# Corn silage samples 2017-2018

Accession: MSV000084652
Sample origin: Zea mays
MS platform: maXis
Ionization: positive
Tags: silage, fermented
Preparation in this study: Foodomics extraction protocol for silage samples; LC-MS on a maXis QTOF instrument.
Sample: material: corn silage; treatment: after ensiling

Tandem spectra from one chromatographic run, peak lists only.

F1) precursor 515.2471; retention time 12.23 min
strong (>30%): 123.043 137.059 179.068 181.085 195.100 197.080 209.081 237.111 267.122
medium (5-30%): 223.096

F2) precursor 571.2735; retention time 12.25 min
strong (>30%): 123.043 137.059 181.085 197.080 209.080 237.113 267.123 295.152 311.148 329.156

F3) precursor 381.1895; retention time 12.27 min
strong (>30%): 121.063 123.043 195.100 209.080 223.095 237.111 321.131 323.146 379.171 381.184

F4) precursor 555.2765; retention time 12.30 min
strong (>30%): 123.043 137.059 181.084 193.085 195.100 209.080 237.113 295.116 295.154 311.146

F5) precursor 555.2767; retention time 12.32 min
strong (>30%): 123.043 137.059 179.069 181.086 193.086 197.079 209.081 237.111 251.126 295.154

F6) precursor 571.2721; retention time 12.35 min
strong (>30%): 123.043 137.058 181.086 197.080 209.079 237.111 253.106 267.122 295.154 329.158

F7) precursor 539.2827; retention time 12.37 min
strong (>30%): 123.043 181.085 193.085 195.100 209.079 237.111 267.121 282.282 295.152 537.255

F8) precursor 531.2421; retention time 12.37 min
strong (>30%): 123.042 137.060 181.084 193.085 197.080 209.077 211.095 237.112 255.122 529.455

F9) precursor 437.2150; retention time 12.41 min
strong (>30%): 123.043 193.085 209.079 235.133 237.111 251.091 251.128 267.122 435.264 437.213

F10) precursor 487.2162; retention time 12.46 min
strong (>30%): 123.043 181.084 197.080 209.079 223.095 237.111
medium (5-30%): 137.059 193.083 195.101 211.092

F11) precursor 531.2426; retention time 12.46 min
strong (>30%): 123.044 137.059 179.070 181.084 193.084 197.081 209.080 271.117 529.427 529.457

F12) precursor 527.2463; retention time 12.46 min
strong (>30%): 123.044 181.084 193.085 197.080 209.080 223.096 237.111 251.127 253.105 267.122

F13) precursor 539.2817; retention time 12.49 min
strong (>30%): 123.043 179.069 181.085 209.081 221.116 237.110 251.126 267.124 295.116 295.153

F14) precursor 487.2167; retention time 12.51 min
strong (>30%): 123.043 137.058 181.083 193.085 197.081 209.080 223.096 267.122
medium (5-30%): 255.123 283.118

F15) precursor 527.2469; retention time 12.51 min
strong (>30%): 123.043 181.085 195.100 197.080 209.081 223.094 237.111 251.127 267.122 283.118

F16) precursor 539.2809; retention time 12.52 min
strong (>30%): 123.043 137.057 181.084 193.085 195.100 209.080 237.111 295.116 295.153 537.258

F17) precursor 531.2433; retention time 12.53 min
strong (>30%): 123.043 137.059 195.101 197.079 209.080 237.112
medium (5-30%): 179.069 181.085 255.123 271.118

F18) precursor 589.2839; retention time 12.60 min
strong (>30%): 123.043 137.059 181.086 195.099 197.080 209.081 329.157 587.548
medium (5-30%): 211.096 223.095

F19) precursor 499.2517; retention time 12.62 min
strong (>30%): 123.042 137.058 179.069 181.086 193.085 197.080 209.081 223.095 237.111 251.127

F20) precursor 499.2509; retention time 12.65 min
strong (>30%): 123.043 179.070 181.085 193.085 195.101 197.081 209.079 237.111 251.126 295.154

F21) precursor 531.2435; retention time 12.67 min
strong (>30%): 123.043 137.059 181.085 197.079 209.079 237.114 255.121 267.123 529.460
medium (5-30%): 251.128

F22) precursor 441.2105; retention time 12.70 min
strong (>30%): 123.043 137.058 193.085 195.100 209.081 237.111 251.127 267.122 295.153 311.150

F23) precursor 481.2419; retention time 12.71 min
strong (>30%): 123.043 137.059 179.071 193.084 209.079 235.132 237.111 251.127 295.152 481.247

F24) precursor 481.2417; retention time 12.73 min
strong (>30%): 123.043 177.088 179.069 181.083 193.084 223.095 237.112 251.127 295.152 481.244

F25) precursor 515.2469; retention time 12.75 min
strong (>30%): 123.043 137.060 181.085 197.080 209.080 223.095 237.111 267.122 271.117
medium (5-30%): 253.105

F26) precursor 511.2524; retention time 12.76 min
strong (>30%): 123.043 137.059 181.086 193.084 197.080 209.079 237.112 267.122
medium (5-30%): 223.095 295.152

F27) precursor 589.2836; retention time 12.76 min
strong (>30%): 587.548
medium (5-30%): 123.043 137.059 181.085 195.100 197.080 209.080 237.111 311.149 329.158

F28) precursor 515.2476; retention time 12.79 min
strong (>30%): 123.043 137.058 181.084 195.100 197.079 209.080 223.097 237.112 267.124
medium (5-30%): 295.153

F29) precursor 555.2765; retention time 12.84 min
strong (>30%): 123.043 137.059 179.070 181.084 193.086 197.079 209.081 237.111 295.114 311.150

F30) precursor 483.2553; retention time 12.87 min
strong (>30%): 123.043 179.070 181.085 193.085 209.080 223.096 235.129 237.112 293.140 481.242

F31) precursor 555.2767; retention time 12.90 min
strong (>30%): 123.043 137.058 181.085 197.079 209.079 235.133 237.111 253.106 295.154 311.148

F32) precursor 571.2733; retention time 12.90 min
strong (>30%): 123.043 137.059 179.070 181.084 197.079 209.081 237.112 253.106 267.121 311.148

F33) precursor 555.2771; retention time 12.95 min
strong (>30%): 123.043 137.058 181.086 195.101 209.082 237.111 251.126 295.154 311.145
medium (5-30%): 553.287

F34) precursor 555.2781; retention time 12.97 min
strong (>30%): 123.042 137.058 179.070 181.085 193.084 209.082 237.112 251.128 295.116 295.152

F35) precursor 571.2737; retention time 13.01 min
strong (>30%): 123.042 137.058 179.069 181.085 195.102 197.080 209.080 237.110 253.107 329.160

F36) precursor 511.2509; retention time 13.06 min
strong (>30%): 123.043 137.059 181.086 195.099 197.079 209.080 223.095 237.112 267.123 509.257

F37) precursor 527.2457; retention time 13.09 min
strong (>30%): 123.043 137.058 181.085 193.085 197.080 209.080 223.096 237.112 267.121 283.116

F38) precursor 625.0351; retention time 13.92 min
strong (>30%): 622.029
medium (5-30%): 477.990 540.007 623.032
weak (<5%): 393.972 455.988 475.994 558.018
